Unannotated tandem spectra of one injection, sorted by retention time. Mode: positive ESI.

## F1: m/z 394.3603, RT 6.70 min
peak_mz: [391.200, 379.335, 378.332, 377.326, 350.111, 325.205, 296.178, 196.124, 195.122, 183.211, 177.111, 160.034, 147.117, 141.167, 133.089, 127.148, 126.979, 107.087]
abundance: [67, 112, 157, 784, 77, 122, 122, 202, 999, 93, 135, 64, 67, 67, 192, 67, 70, 67]

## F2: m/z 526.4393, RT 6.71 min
peak_mz: [511.413, 510.409, 509.405, 421.364, 328.206, 327.201, 315.292, 309.190, 283.172, 271.265, 227.237, 221.137, 178.117, 177.113, 134.093, 133.086, 127.152, 95.091]
abundance: [168, 452, 999, 74, 157, 736, 203, 85, 178, 92, 67, 182, 85, 215, 76, 288, 74, 67]

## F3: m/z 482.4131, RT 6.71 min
peak_mz: [467.375, 466.383, 465.382, 427.215, 377.323, 331.193, 315.291, 284.177, 283.176, 239.147, 227.246, 221.139, 183.212, 179.126, 177.112, 151.098, 133.086, 124.081]
abundance: [48, 364, 999, 42, 90, 42, 58, 119, 529, 56, 37, 71, 53, 42, 170, 37, 284, 40]

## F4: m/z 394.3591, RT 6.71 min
peak_mz: [394.354, 378.327, 377.328, 373.275, 308.152, 265.251, 257.116, 249.032, 197.090, 196.127, 195.124, 177.111, 158.113, 151.098, 133.085, 127.148, 126.129, 99.117]
abundance: [88, 298, 829, 73, 79, 67, 67, 61, 70, 282, 999, 118, 73, 67, 398, 131, 58, 73]

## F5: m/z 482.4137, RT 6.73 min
peak_mz: [482.407, 467.380, 466.382, 465.379, 450.292, 377.330, 315.295, 284.179, 283.176, 271.268, 265.165, 239.144, 221.138, 195.128, 183.213, 177.111, 133.087, 113.131]
abundance: [412, 45, 189, 999, 51, 45, 31, 125, 864, 44, 35, 35, 107, 35, 46, 214, 233, 32]

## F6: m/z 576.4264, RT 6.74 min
peak_mz: [574.502, 574.384, 573.525, 573.378, 568.319, 557.439, 501.312, 480.247, 468.727, 439.990, 385.191, 363.199, 322.277, 279.101, 273.184, 256.246, 201.154, 159.110]
abundance: [444, 489, 822, 999, 511, 822, 489, 489, 599, 489, 489, 599, 644, 466, 466, 444, 489, 578]

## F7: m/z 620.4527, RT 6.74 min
peak_mz: [618.289, 617.486, 617.419, 597.686, 522.415, 489.092, 325.191, 320.236, 316.299, 311.259, 299.169, 295.696, 281.224, 281.181, 217.111, 175.072, 163.077, 109.067]
abundance: [563, 999, 538, 615, 538, 589, 563, 538, 896, 563, 768, 512, 563, 563, 563, 538, 589, 512]

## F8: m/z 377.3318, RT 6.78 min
peak_mz: [358.659, 352.194, 338.210, 276.226, 273.007, 259.266, 201.112, 197.120, 196.128, 195.123, 177.112, 151.098, 141.159, 134.090, 133.086, 113.131, 111.114, 107.073]
abundance: [43, 45, 45, 43, 47, 45, 41, 47, 95, 999, 134, 92, 47, 49, 312, 45, 92, 53]

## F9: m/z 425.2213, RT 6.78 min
peak_mz: [405.380, 365.194, 324.333, 318.199, 309.130, 285.182, 270.147, 239.151, 228.236, 199.129, 181.022, 178.124, 177.110, 161.132, 143.081, 134.087, 128.147, 119.088]
abundance: [520, 937, 562, 583, 604, 604, 437, 999, 458, 583, 416, 479, 646, 500, 500, 416, 416, 479]

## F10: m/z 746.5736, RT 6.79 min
peak_mz: [740.980, 731.538, 730.541, 729.533, 547.321, 542.216, 463.983, 459.276, 434.709, 397.223, 366.138, 309.185, 276.196, 266.171, 265.164, 199.166, 137.135, 133.087]
abundance: [137, 137, 598, 999, 176, 121, 143, 121, 126, 121, 126, 126, 115, 121, 192, 115, 137, 329]

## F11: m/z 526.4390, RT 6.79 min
peak_mz: [526.431, 511.406, 510.408, 509.405, 466.373, 328.204, 327.201, 315.290, 272.271, 271.264, 265.168, 239.148, 227.234, 221.141, 183.209, 177.114, 151.096, 133.087]
abundance: [772, 83, 458, 999, 55, 74, 687, 79, 55, 95, 74, 62, 62, 76, 72, 69, 46, 120]

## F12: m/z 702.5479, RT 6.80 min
peak_mz: [700.389, 697.443, 687.508, 686.969, 686.516, 685.509, 503.305, 365.143, 316.291, 315.289, 310.190, 309.195, 271.261, 265.162, 221.142, 183.215, 177.113, 133.087]
abundance: [115, 118, 118, 91, 311, 999, 229, 290, 155, 169, 125, 121, 121, 175, 135, 94, 108, 145]

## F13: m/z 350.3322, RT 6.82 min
peak_mz: [335.287, 334.293, 333.301, 331.236, 258.108, 219.187, 176.976, 152.102, 151.097, 142.941, 135.084, 133.086, 131.073, 120.954, 116.069, 115.012, 111.120, 108.073]
abundance: [68, 90, 554, 59, 70, 70, 70, 115, 999, 73, 70, 183, 79, 59, 59, 79, 59, 68]

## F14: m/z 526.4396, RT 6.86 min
peak_mz: [511.411, 510.409, 509.404, 491.377, 421.353, 328.203, 327.201, 315.289, 309.193, 283.175, 271.266, 265.166, 239.152, 221.139, 183.212, 177.112, 133.087, 117.093]
abundance: [123, 369, 999, 60, 48, 168, 701, 86, 73, 61, 103, 50, 58, 107, 64, 263, 323, 49]

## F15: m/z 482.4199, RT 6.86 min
peak_mz: [479.833, 467.384, 466.383, 465.378, 463.328, 400.323, 399.313, 284.178, 283.175, 271.261, 239.154, 195.118, 183.213, 177.112, 155.110, 133.084, 127.147, 118.096]
abundance: [35, 135, 230, 848, 37, 35, 45, 140, 999, 62, 48, 62, 50, 167, 36, 179, 37, 37]

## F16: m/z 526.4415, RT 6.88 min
peak_mz: [511.410, 510.410, 509.403, 470.304, 411.254, 328.204, 327.202, 315.292, 309.191, 271.260, 265.162, 239.147, 221.136, 183.214, 177.113, 134.091, 133.085, 131.069]
abundance: [55, 446, 999, 37, 38, 198, 634, 105, 41, 42, 127, 122, 133, 84, 253, 50, 375, 38]

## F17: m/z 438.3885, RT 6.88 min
peak_mz: [422.354, 421.352, 396.174, 379.163, 377.321, 315.290, 271.265, 241.158, 240.152, 239.149, 195.119, 183.212, 177.113, 151.097, 141.165, 133.088]
abundance: [133, 530, 36, 32, 32, 52, 77, 58, 57, 999, 65, 56, 50, 51, 49, 102]

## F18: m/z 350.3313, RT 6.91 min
peak_mz: [348.292, 334.301, 333.301, 332.265, 331.258, 309.186, 262.193, 241.204, 205.191, 203.187, 183.212, 152.100, 151.097, 139.076, 133.085, 109.100, 107.069, 97.106]
abundance: [66, 79, 233, 77, 95, 55, 55, 55, 74, 55, 111, 100, 999, 55, 227, 63, 82, 53]

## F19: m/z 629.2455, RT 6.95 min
peak_mz: [593.434, 570.890, 430.375, 410.145, 409.109, 365.141, 288.090, 287.094, 285.276, 250.984, 213.145, 211.205, 207.171, 163.077, 151.100, 143.110, 141.113, 105.035]
abundance: [543, 521, 434, 564, 456, 586, 456, 434, 456, 456, 521, 456, 434, 825, 434, 543, 456, 999]

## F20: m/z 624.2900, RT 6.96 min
peak_mz: [613.364, 427.177, 369.187, 369.131, 336.008, 304.210, 253.152, 221.116, 214.156, 204.043, 203.144, 195.952, 164.080, 163.075, 147.119, 135.114, 133.100, 105.034]
abundance: [64, 122, 61, 134, 67, 70, 64, 215, 70, 73, 58, 67, 125, 999, 67, 64, 70, 242]

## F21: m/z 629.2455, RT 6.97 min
peak_mz: [627.391, 622.899, 584.764, 530.320, 503.333, 487.365, 447.385, 385.308, 309.273, 295.179, 263.228, 221.111, 207.068, 164.081, 163.147, 125.097, 107.048, 105.036]
abundance: [522, 454, 454, 522, 590, 477, 500, 454, 454, 477, 454, 522, 477, 568, 431, 477, 545, 999]

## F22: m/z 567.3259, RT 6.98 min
peak_mz: [565.374, 553.426, 551.358, 546.355, 489.371, 488.360, 487.361, 482.414, 467.391, 423.268, 405.244, 325.264, 282.123, 271.255, 199.110, 143.114, 117.087, 99.047]
abundance: [273, 253, 80, 93, 83, 536, 999, 80, 73, 80, 77, 80, 117, 100, 77, 70, 70, 70]

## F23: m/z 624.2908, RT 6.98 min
peak_mz: [577.426, 487.348, 459.079, 428.160, 427.182, 373.274, 369.134, 323.113, 281.191, 273.174, 221.119, 207.068, 191.142, 165.078, 163.075, 161.099, 107.088, 105.035]
abundance: [69, 103, 69, 85, 87, 60, 87, 60, 63, 63, 100, 60, 69, 63, 999, 72, 85, 453]

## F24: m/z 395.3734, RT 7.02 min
peak_mz: [378.330, 377.326, 327.302, 315.299, 289.284, 241.197, 195.123, 177.115, 175.151, 173.133, 159.117, 157.102, 147.117, 145.100, 133.101, 130.076, 119.087, 107.071]
abundance: [345, 999, 133, 145, 136, 259, 802, 207, 145, 176, 247, 111, 157, 345, 361, 126, 154, 111]

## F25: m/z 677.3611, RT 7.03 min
peak_mz: [674.462, 667.422, 576.418, 560.412, 559.386, 558.404, 557.406, 525.291, 438.323, 377.260, 367.184, 366.140, 365.139, 337.105, 298.155, 249.157, 227.131, 202.886]
abundance: [241, 223, 223, 232, 312, 303, 312, 205, 205, 214, 232, 259, 999, 401, 205, 205, 303, 205]

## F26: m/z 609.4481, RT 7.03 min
peak_mz: [606.378, 604.367, 602.428, 600.943, 531.385, 527.441, 395.367, 365.143, 313.011, 296.229, 269.085, 209.127, 177.112, 164.084, 163.077, 134.089, 133.086, 95.085]
abundance: [271, 271, 308, 419, 826, 333, 999, 271, 284, 271, 284, 271, 395, 284, 629, 457, 259, 333]

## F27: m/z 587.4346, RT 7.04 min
peak_mz: [585.461, 584.438, 581.391, 579.913, 579.415, 578.909, 542.355, 507.276, 502.362, 487.773, 480.804, 377.235, 348.093, 159.117, 141.093, 133.087, 117.102, 114.105]
abundance: [256, 216, 200, 416, 367, 999, 184, 288, 184, 208, 360, 176, 176, 184, 192, 480, 200, 184]

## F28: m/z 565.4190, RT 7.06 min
peak_mz: [563.362, 562.376, 560.373, 559.871, 559.375, 557.900, 557.400, 556.896, 519.325, 517.370, 516.851, 461.271, 458.781, 327.757, 285.085, 133.087, 124.079, 102.067]
abundance: [133, 159, 110, 155, 353, 208, 451, 999, 106, 110, 292, 155, 110, 106, 106, 243, 102, 199]

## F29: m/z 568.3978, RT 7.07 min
peak_mz: [568.390, 566.415, 565.912, 565.677, 565.410, 559.873, 559.375, 557.394, 556.894, 502.612, 461.391, 413.296, 377.224, 371.774, 308.236, 299.182, 203.136, 133.084]
abundance: [781, 449, 842, 117, 999, 158, 125, 312, 239, 97, 101, 101, 133, 97, 97, 117, 109, 166]

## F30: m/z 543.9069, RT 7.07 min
peak_mz: [543.900, 537.862, 537.369, 535.880, 535.385, 534.885, 495.850, 436.775, 401.303, 389.264, 377.215, 329.305, 285.280, 221.140, 191.142, 133.086, 102.067, 89.061]
abundance: [999, 229, 175, 171, 462, 637, 104, 162, 125, 179, 129, 121, 162, 100, 100, 162, 112, 100]

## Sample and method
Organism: Homo sapiens
MS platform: maXis
Sample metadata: material: skin swab
Dataset: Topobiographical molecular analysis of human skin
